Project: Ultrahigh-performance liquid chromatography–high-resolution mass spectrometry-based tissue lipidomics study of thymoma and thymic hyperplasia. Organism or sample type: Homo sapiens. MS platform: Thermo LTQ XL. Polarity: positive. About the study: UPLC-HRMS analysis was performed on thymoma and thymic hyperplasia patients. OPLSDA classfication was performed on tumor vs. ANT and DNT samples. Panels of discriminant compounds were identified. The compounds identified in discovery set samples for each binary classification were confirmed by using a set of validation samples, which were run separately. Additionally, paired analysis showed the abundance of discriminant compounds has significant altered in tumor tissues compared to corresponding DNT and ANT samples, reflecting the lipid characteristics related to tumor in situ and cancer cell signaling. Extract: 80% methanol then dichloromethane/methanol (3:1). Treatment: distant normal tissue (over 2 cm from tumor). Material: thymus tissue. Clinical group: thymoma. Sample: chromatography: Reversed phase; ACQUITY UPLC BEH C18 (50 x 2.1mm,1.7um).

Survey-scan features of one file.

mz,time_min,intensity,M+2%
612.162,3.32,2.7e4,21
384.337,3.32,1.2e4,-
223.149,3.34,1.2e4,-
168.123,3.34,5.9e3,-
338.326,3.34,5.0e3,-
114.066,3.41,1.7e4,-
556.528,3.41,1.4e4,-
384.334,3.43,8.1e3,-
138.055,3.45,6.0e4,-
187.047,3.47,4.6e3,-
109.076,3.48,1.2e4,-
368.388,3.48,1.1e4,-
429.392,3.48,6.6e3,-
195.123,3.56,6.6e3,-
157.133,3.57,5.1e3,-
174.128,3.65,4.6e3,-
152.071,3.70,4.8e3,-
212.149,3.74,4.2e3,-
338.327,3.74,4.1e3,-
103.123,3.75,2.8e4,-
442.352,3.75,6.6e3,-
380.388,3.75,4.8e3,-
231.117,3.77,4.0e3,-
429.374,3.83,2.4e4,-
448.390,3.83,2.3e4,-
130.086,3.83,7.5e3,-
492.439,3.84,4.5e3,-
200.078,3.86,5.6e3,-
556.529,3.88,2.9e4,6
429.390,3.90,6.5e3,-
168.123,3.90,4.5e3,-
384.329,3.92,6.6e3,-
476.409,3.93,4.7e4,-
431.351,3.93,3.8e4,-
181.101,3.93,3.9e3,-
384.336,3.97,1.2e4,-
358.368,4.06,3.2e4,-
384.323,4.06,5.9e3,-
384.377,4.06,4.6e3,-
821.840,4.06,3.9e3,-
184.170,4.08,2.0e4,-
429.436,4.08,4.5e3,-
174.055,4.08,4.0e3,-
384.371,4.09,4.7e3,-
366.372,4.09,4.2e3,-
368.352,4.13,1.9e4,-
305.303,4.15,5.4e3,-
103.131,4.18,4.3e4,-
238.144,4.18,4.1e4,-
384.364,4.18,6.9e3,-
429.425,4.18,5.4e3,-
388.393,4.18,5.4e3,-
452.383,4.20,1.3e4,-
200.078,4.20,5.8e3,-
338.331,4.23,8.0e3,-
359.371,4.23,6.4e3,-
166.086,4.23,4.7e3,-
538.518,4.25,3.1e4,5
200.071,4.27,5.7e3,-
384.337,4.32,2.2e4,-
429.415,4.32,1.8e4,-
429.394,4.32,1.6e4,-
429.419,4.32,1.2e4,-
368.425,4.32,7.2e3,-
385.359,4.32,6.3e3,-
157.133,4.32,6.1e3,-
200.074,4.32,5.3e3,-
338.334,4.32,4.9e3,-
429.439,4.34,5.0e3,-
384.329,4.36,7.4e3,-
804.551,4.37,5.5e3,-
453.386,4.37,4.0e3,-
670.466,4.39,1.8e4,-
698.498,4.39,1.7e4,11
384.371,4.39,4.9e3,-
175.163,4.41,5.1e3,-
198.205,4.46,8.7e3,-
152.071,4.46,7.0e3,-
726.528,4.46,6.4e3,-
516.425,4.48,2.4e4,-
544.456,4.48,2.2e4,-
384.373,4.48,5.6e3,-
384.324,4.48,5.4e3,-
200.076,4.50,5.2e3,-
120.044,4.52,1.1e4,-
402.348,4.53,5.5e3,-
463.148,4.53,3.9e3,-
854.568,4.55,6.4e3,-
429.447,4.55,4.2e3,-
428.365,4.60,1.7e4,-
427.356,4.60,5.7e3,-
141.113,4.60,5.3e3,-
200.077,4.60,4.8e3,-
457.435,4.64,3.0e4,-
338.327,4.64,4.7e3,-
205.086,4.66,4.5e3,-
172.153,4.66,4.4e3,-
458.438,4.69,6.0e3,-
429.391,4.71,7.9e3,-
452.518,4.73,2.0e4,-
686.180,4.73,4.3e3,-
413.265,4.74,5.0e3,-
200.081,4.78,6.4e3,-
429.449,4.78,4.9e3,-
584.559,4.81,1.6e4,-
198.199,4.81,7.7e3,-
384.368,4.81,4.5e3,-
176.107,4.81,4.0e3,-
114.091,4.83,1.0e4,-
485.466,4.83,7.7e3,-
123.091,4.85,6.1e3,-
788.543,4.85,6.1e3,-
488.393,4.85,4.1e3,-
436.341,4.87,4.4e4,-
755.539,4.89,4.6e3,-
443.419,4.90,5.8e3,-
429.451,4.92,4.0e3,-
116.143,4.94,4.9e4,-
151.061,4.97,4.2e3,-
209.154,4.99,4.7e3,-
1153.720,5.03,5.6e4,21
790.558,5.03,6.2e3,-
1170.747,5.03,5.9e3,-
429.392,5.04,9.6e3,-
457.399,5.04,5.7e3,-
804.551,5.04,5.6e3,-
754.551,5.04,5.0e3,-
131.118,5.04,4.0e3,-
830.568,5.06,4.0e4,18
198.202,5.06,1.1e4,-
193.974,5.06,4.6e3,-
338.320,5.06,4.0e3,-
754.537,5.08,1.3e4,-
200.077,5.08,7.7e3,-
704.521,5.08,5.1e3,-
379.354,5.09,6.8e3,-
198.125,5.09,4.3e3,-
487.038,5.09,4.1e3,-
380.315,5.09,3.8e3,-
103.122,5.11,3.9e4,-
355.368,5.11,2.9e4,-
412.378,5.11,2.5e4,-
384.356,5.11,2.3e4,20
382.332,5.11,2.2e4,32
336.326,5.11,1.5e4,40
105.042,5.11,1.4e4,-
273.254,5.11,1.1e4,-
768.689,5.11,9.9e3,-
224.957,5.11,7.2e3,-
116.081,5.11,7.1e3,-
384.311,5.11,5.2e3,-
384.382,5.11,4.7e3,-
384.398,5.11,4.7e3,-
161.071,5.11,4.6e3,-
273.494,5.11,4.6e3,-
340.357,5.11,4.0e3,-
384.336,5.13,2.2e4,-
788.521,5.13,1.7e4,21
360.323,5.13,1.4e4,-
198.206,5.13,1.2e4,-
434.323,5.13,1.1e4,-
384.369,5.13,8.0e3,-
857.586,5.13,8.0e3,-
231.971,5.13,7.3e3,-
384.371,5.13,7.0e3,-
274.018,5.13,5.7e3,-
287.074,5.13,5.4e3,-
286.927,5.13,5.4e3,-
429.383,5.13,4.9e3,-
792.552,5.13,4.6e3,-
366.373,5.13,4.1e3,-
386.354,5.14,5.5e4,-
422.303,5.14,5.2e4,-
338.330,5.14,1.4e4,-
356.352,5.14,1.1e4,-
767.685,5.14,1.1e4,-
259.966,5.14,1.1e4,-
356.316,5.14,8.1e3,-
433.366,5.14,8.1e3,-
384.935,5.14,7.6e3,-
721.681,5.14,7.0e3,-
428.336,5.14,6.2e3,-
409.017,5.14,6.1e3,-
800.309,5.14,4.9e3,-
478.461,5.14,3.9e3,-
384.390,5.14,3.9e3,-
268.076,5.16,6.1e3,-
384.377,5.16,5.2e3,-
746.510,5.16,4.4e3,-
408.419,5.16,3.9e3,-
431.351,5.18,1.7e4,-
856.583,5.18,1.1e4,-
324.217,5.18,7.9e3,-
476.409,5.18,6.5e3,-
438.346,5.18,5.4e3,-
789.667,5.18,5.1e3,-
117.138,5.18,4.7e3,-
677.558,5.19,8.3e3,-
429.366,5.19,4.6e3,-
677.692,5.19,4.5e3,-
356.940,5.19,4.0e3,-
111.091,5.21,2.6e4,-
182.165,5.21,5.2e3,-
213.005,5.21,4.3e3,-
113.107,5.23,3.4e4,-
330.337,5.23,1.8e4,-
221.060,5.23,7.7e3,-
139.123,5.23,6.5e3,-
432.237,5.23,4.5e3,-
124.039,5.23,3.9e3,-
584.560,5.24,1.6e4,-
200.078,5.24,6.9e3,-
338.334,5.24,6.7e3,-
305.303,5.24,5.6e3,-
272.222,5.24,5.1e3,-
401.410,5.24,4.9e3,-
494.564,5.26,8.2e3,-
198.199,5.28,1.1e4,-
384.371,5.28,5.3e3,-
751.565,5.29,5.2e3,-
111.055,5.29,3.9e3,-
200.083,5.31,4.6e3,-
429.416,5.34,1.2e4,-
452.384,5.34,1.1e4,-
198.201,5.34,1.0e4,-
200.080,5.34,7.4e3,-
386.377,5.34,6.7e3,-
1154.723,5.34,5.9e3,-
766.555,5.36,4.7e3,-
339.331,5.36,4.6e3,-
721.584,5.38,1.2e4,-
265.196,5.38,5.8e3,-
139.050,5.38,3.8e3,-
849.873,5.39,1.3e4,-
1153.719,5.39,8.5e3,-
692.521,5.39,6.6e3,-
800.296,5.39,4.0e3,-
782.608,5.43,1.0e4,-
383.399,5.43,6.1e3,-
126.055,5.43,4.4e3,-
546.487,5.44,8.0e3,-
200.075,5.46,7.4e3,-
384.337,5.48,1.8e4,-
102.126,5.48,9.8e3,-
200.072,5.48,4.1e3,-
370.355,5.49,1.8e4,-
198.200,5.49,1.1e4,-
429.418,5.49,1.0e4,-
227.165,5.49,9.0e3,-
429.476,5.49,5.7e3,-
714.505,5.49,5.5e3,-
718.537,5.49,5.0e3,-
804.551,5.49,4.0e3,-
161.071,5.51,4.7e3,-
882.597,5.53,4.3e3,-
852.558,5.54,3.5e4,12
768.553,5.56,2.9e4,15
750.561,5.58,7.6e3,-
103.111,5.60,3.2e4,-
624.416,5.60,4.6e3,-
877.597,5.60,4.5e3,-
384.319,5.60,4.0e3,-
928.589,5.60,3.9e3,-
738.505,5.61,7.9e3,-
338.329,5.61,6.4e3,-
719.569,5.63,3.8e4,5
485.466,5.63,7.9e3,-
794.566,5.63,6.0e3,-
652.448,5.63,5.0e3,-
540.157,5.65,3.9e3,-
630.507,5.70,6.6e3,-
385.342,5.70,4.4e3,-
131.117,5.70,4.2e3,-
772.526,5.71,7.2e3,-
430.393,5.71,5.3e3,-
586.437,5.73,1.1e4,-
760.510,5.75,9.9e3,-
452.361,5.75,5.3e3,-
603.463,5.75,5.1e3,-
171.067,5.75,4.9e3,-
631.494,5.77,1.4e4,-
773.528,5.77,3.8e3,-
294.982,5.78,3.8e3,-
808.566,5.80,1.1e4,-
572.487,5.80,9.3e3,-
493.552,5.80,4.2e3,-
463.376,5.80,4.2e3,-
740.521,5.82,2.7e4,9
457.436,5.82,2.5e4,-
198.203,5.82,1.0e4,-
544.456,5.82,9.1e3,-
429.498,5.82,4.7e3,-
384.325,5.83,5.2e3,-
714.505,5.85,8.3e3,-
790.573,5.85,5.4e3,-
480.549,5.87,1.8e4,-
200.072,5.87,6.7e3,-
765.561,5.87,6.4e3,-
492.549,5.88,1.3e4,-
1024.675,5.88,1.3e4,-
429.391,5.88,1.0e4,-
429.415,5.90,1.1e4,-
1194.817,5.92,2.6e4,32
809.569,5.92,4.3e3,-
554.477,5.95,9.9e3,-
764.556,5.95,7.1e3,-
858.600,5.97,3.5e4,13
102.126,5.97,1.1e4,-
770.568,5.97,1.0e4,-
385.341,5.97,5.0e3,-
152.070,5.99,5.9e3,-
784.587,5.99,4.5e3,-
793.591,6.02,7.5e3,-
539.164,6.02,4.3e3,-
384.319,6.02,3.8e3,-
151.035,6.04,1.4e4,-
339.335,6.04,3.9e3,-
555.544,6.06,5.7e3,-
384.330,6.07,9.3e3,-
787.533,6.07,6.1e3,-
492.475,6.07,5.5e3,-
200.074,6.09,8.2e3,-
772.551,6.09,3.9e3,-
371.264,6.11,2.0e4,-
703.404,6.11,6.4e3,-
703.445,6.11,6.1e3,-
703.726,6.11,5.5e3,-
703.419,6.11,4.8e3,-
429.502,6.11,4.8e3,-
787.525,6.12,1.1e4,-
704.646,6.12,8.0e3,-
813.529,6.12,5.4e3,-
725.555,6.14,4.3e4,8
773.537,6.14,3.5e4,-
704.604,6.14,2.2e4,-
704.549,6.14,1.8e4,-
175.896,6.14,1.2e4,-
722.546,6.14,1.1e4,-
200.075,6.14,7.8e3,-
841.524,6.14,6.6e3,-
907.515,6.14,5.4e3,-
703.850,6.14,5.3e3,-
771.548,6.14,5.1e3,-
703.309,6.14,4.9e3,-
176.147,6.14,4.7e3,-
428.384,6.14,4.3e3,-
703.334,6.14,3.8e3,-
766.573,6.16,1.7e4,-
715.551,6.16,6.4e3,-
685.566,6.16,5.9e3,-
703.618,6.17,2.8e4,-
703.532,6.17,2.3e4,-
703.633,6.17,1.7e4,-
703.484,6.17,1.2e4,-
703.667,6.17,1.2e4,-
572.441,6.17,9.3e3,-
401.373,6.17,5.4e3,-
745.563,6.17,4.1e3,-
703.537,6.19,2.3e4,-
703.625,6.19,2.1e4,-
703.516,6.19,1.9e4,-
740.557,6.19,1.2e4,-
704.519,6.19,8.0e3,-
518.491,6.19,7.7e3,-
429.512,6.19,5.6e3,-
776.579,6.19,4.4e3,-
862.623,6.21,3.4e4,13
581.560,6.21,1.2e4,-
184.073,6.21,1.1e4,-
384.323,6.21,6.2e3,-
481.552,6.21,5.7e3,-
384.372,6.21,4.9e3,-
703.446,6.21,4.9e3,-
391.777,6.21,4.0e3,-
790.552,6.22,4.2e3,-
919.843,6.22,4.2e3,-
786.525,6.24,3.9e3,-
558.487,6.24,3.8e3,-
748.527,6.25,4.3e4,-
429.376,6.25,6.4e3,-
771.570,6.27,5.6e3,-
152.071,6.27,5.4e3,-
716.566,6.29,4.8e3,-
774.553,6.29,3.9e3,-
782.662,6.30,9.5e3,-
429.368,6.30,5.5e3,-
754.537,6.30,5.3e3,-
762.045,6.30,5.2e3,-
782.493,6.32,1.5e4,-
782.466,6.32,1.3e4,-
782.681,6.32,1.1e4,32
429.417,6.32,1.1e4,-
783.524,6.32,1.1e4,-
820.524,6.32,9.1e3,-
782.444,6.32,7.0e3,-
782.750,6.32,5.4e3,-
782.403,6.32,5.3e3,-
807.789,6.32,4.1e3,-
384.382,6.32,3.9e3,-
198.204,6.34,1.5e4,-
